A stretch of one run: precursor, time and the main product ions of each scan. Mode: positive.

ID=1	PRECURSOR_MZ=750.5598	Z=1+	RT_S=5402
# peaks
mz 741.8202 intens 71
mz 733.4775 intens 183
mz 732.6272 intens 410
mz 707.6128 intens 999
mz 691.1808 intens 158
mz 690.2535 intens 96
mz 665.3241 intens 121
mz 663.3895 intens 77
mz 652.7003 intens 105
mz 627.6705 intens 90
mz 626.6688 intens 480
mz 412.3362 intens 134
mz 390.2955 intens 149
mz 386.7631 intens 114
//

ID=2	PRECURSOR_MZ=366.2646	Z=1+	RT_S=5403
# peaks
mz 349.3795 intens 688
mz 348.3029 intens 999
mz 337.1876 intens 66
mz 325.1949 intens 74
mz 324.2582 intens 110
mz 322.3607 intens 162
mz 321.1551 intens 112
mz 308.2057 intens 143
mz 307.2928 intens 148
mz 306.2853 intens 552
mz 288.3015 intens 79
mz 277.3404 intens 87
mz 239.1870 intens 67
mz 212.2242 intens 67
//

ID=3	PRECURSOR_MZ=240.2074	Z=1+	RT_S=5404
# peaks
mz 223.1789 intens 41
mz 222.2248 intens 105
mz 198.0742 intens 50
mz 181.1594 intens 999
mz 180.1105 intens 68
mz 164.1781 intens 48
mz 100.0890 intens 319
//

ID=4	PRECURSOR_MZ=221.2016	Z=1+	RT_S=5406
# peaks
mz 203.1684 intens 999
mz 193.1284 intens 122
mz 179.1241 intens 218
mz 178.1392 intens 60
mz 177.1710 intens 164
mz 165.1772 intens 114
mz 163.1533 intens 226
mz 161.1527 intens 273
mz 153.1151 intens 63
mz 151.1044 intens 102
mz 133.0704 intens 76
mz 121.0843 intens 148
mz 118.8759 intens 58
mz 113.1179 intens 60
//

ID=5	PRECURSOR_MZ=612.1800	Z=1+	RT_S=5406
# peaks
mz 420.9930 intens 136
mz 417.0336 intens 128
mz 402.9822 intens 130
mz 357.0677 intens 999
mz 356.0705 intens 404
mz 355.0701 intens 618
mz 301.0588 intens 155
mz 299.0620 intens 181
mz 287.0069 intens 181
mz 285.0097 intens 296
mz 241.0915 intens 118
mz 239.0947 intens 216
mz 221.0844 intens 233
mz 149.0449 intens 256
//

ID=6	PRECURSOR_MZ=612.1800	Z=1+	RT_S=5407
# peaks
mz 595.5178 intens 159
mz 594.6116 intens 155
mz 593.6498 intens 62
mz 579.1722 intens 117
mz 552.4103 intens 52
mz 527.1966 intens 69
mz 373.1572 intens 72
mz 371.2054 intens 41
mz 357.0894 intens 999
mz 356.1219 intens 433
mz 355.1046 intens 583
mz 283.2036 intens 47
mz 281.0927 intens 61
//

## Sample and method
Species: Homo sapiens
Acquired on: LTQ Orbitrap Velos
Method: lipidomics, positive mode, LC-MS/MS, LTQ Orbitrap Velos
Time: 48 h
Treatment: icMERS-CoV infection
Material: primary human airway epithelial cells
Extract: MPLEx chloroform/methanol, lipid phase
Data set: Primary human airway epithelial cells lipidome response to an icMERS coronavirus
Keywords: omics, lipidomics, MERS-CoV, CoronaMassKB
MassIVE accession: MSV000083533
